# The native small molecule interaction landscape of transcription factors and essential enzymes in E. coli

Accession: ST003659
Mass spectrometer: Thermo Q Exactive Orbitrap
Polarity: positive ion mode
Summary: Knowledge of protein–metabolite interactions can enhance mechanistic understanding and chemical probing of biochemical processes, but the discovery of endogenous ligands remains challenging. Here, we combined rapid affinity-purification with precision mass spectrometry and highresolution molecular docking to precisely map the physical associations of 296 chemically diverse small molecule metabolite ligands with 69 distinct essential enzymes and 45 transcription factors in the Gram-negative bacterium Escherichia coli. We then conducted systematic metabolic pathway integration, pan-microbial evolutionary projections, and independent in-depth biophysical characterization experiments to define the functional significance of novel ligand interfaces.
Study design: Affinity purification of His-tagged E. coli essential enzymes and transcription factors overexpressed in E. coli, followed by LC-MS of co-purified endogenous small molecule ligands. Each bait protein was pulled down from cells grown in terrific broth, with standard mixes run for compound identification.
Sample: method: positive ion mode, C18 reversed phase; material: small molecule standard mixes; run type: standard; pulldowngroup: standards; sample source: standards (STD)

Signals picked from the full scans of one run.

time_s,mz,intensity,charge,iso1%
264,347.183,2.5e5,-,-
264,302.139,1.4e5,-,-
264,269.138,1.3e5,-,-
264,167.073,1.0e5,-,-
264,271.133,1.0e5,-,-
264,335.220,6.0e4,-,-
264,324.279,5.0e4,-,-
264,323.185,4.9e4,-,-
265,254.012,3.1e5,-,-
265,282.007,2.7e5,-,-
265,322.000,2.6e5,-,-
265,367.954,2.5e5,-,-
265,387.917,2.3e5,-,-
265,349.943,2.3e5,-,-
265,385.919,2.2e5,-,-
265,351.941,2.0e5,-,-
265,399.942,1.8e5,-,-
265,297.014,1.7e5,-,-
265,369.950,1.5e5,-,-
265,381.971,1.2e5,-,-
265,317.003,1.1e5,-,-
265,315.148,6.1e4,-,-
265,312.158,5.4e4,-,-
266,341.047,4.2e5,-,-
266,307.152,2.9e5,-,-
266,507.081,2.9e5,-,-
266,293.048,2.8e5,-,-
266,166.078,2.7e5,-,-
266,295.016,2.7e5,-,-
266,387.035,2.6e5,-,-
266,179.085,2.4e5,-,-
266,283.041,1.9e5,-,-
266,350.024,1.8e5,-,-
266,178.077,1.5e5,-,-
266,297.057,1.2e5,-,-
266,300.989,1.1e5,-,-
266,325.074,1.0e5,-,-
266,625.195,9.8e4,-,-
266,316.285,4.9e4,-,-
267,428.133,7.3e4,-,-
268,266.134,4.2e5,-,-
268,392.165,4.0e5,-,-
268,420.177,3.9e5,1,29
268,375.163,3.6e5,-,-
268,262.102,2.9e5,-,-
268,378.095,2.8e5,-,-
268,263.094,2.7e5,-,-
268,354.163,2.5e5,-,-
268,392.111,2.4e5,-,-
268,280.150,2.2e5,-,-
268,484.077,2.2e5,-,-
268,264.118,2.2e5,-,-
268,226.952,2.1e5,-,-
268,290.134,2.0e5,-,-
268,331.173,1.9e5,-,-
268,735.253,1.9e5,-,-
268,450.137,1.7e5,-,-
268,404.111,1.7e5,-,-
268,248.087,1.6e5,-,-
268,320.144,1.6e5,-,-
268,428.187,1.5e5,-,-
268,446.105,1.4e5,-,-
268,238.103,1.4e5,-,-
268,406.091,1.4e5,-,-
268,594.031,1.2e5,-,-
268,304.149,1.2e5,-,-
268,273.206,1.1e5,-,-
268,221.190,1.1e5,-,-
268,419.182,9.4e4,-,-
268,252.082,8.4e4,-,-
268,451.196,1.4e5,-,-
268,211.169,1.4e5,-,-
268,334.124,1.3e5,-,-
268,294.129,1.2e5,-,-
268,277.110,1.1e5,-,-
268,278.133,8.4e4,-,-
268,432.885,8.2e4,-,-
268,295.137,8.0e4,-,-
268,430.888,7.7e4,-,-
268,444.183,7.5e4,-,-
268,421.258,7.0e4,-,-
268,283.176,4.9e4,-,-
268,199.148,4.7e4,-,-
268,254.844,4.6e4,-,-
269,257.045,2.2e5,1,18
269,225.043,1.4e5,-,-
269,281.051,1.0e5,-,-
269,239.059,4.8e4,-,-
269,308.900,4.4e4,-,-
270,223.064,3.5e5,-,-
270,337.075,1.1e5,-,-
270,327.217,9.6e4,-,-
270,606.131,8.1e4,-,-
270,369.013,5.4e4,-,-
270,390.167,4.3e4,-,-
270,345.107,4.3e4,-,-
270,227.022,4.2e4,-,-
271,417.345,2.7e5,1,22
271,367.209,1.4e5,-,-
271,443.184,1.3e5,-,-
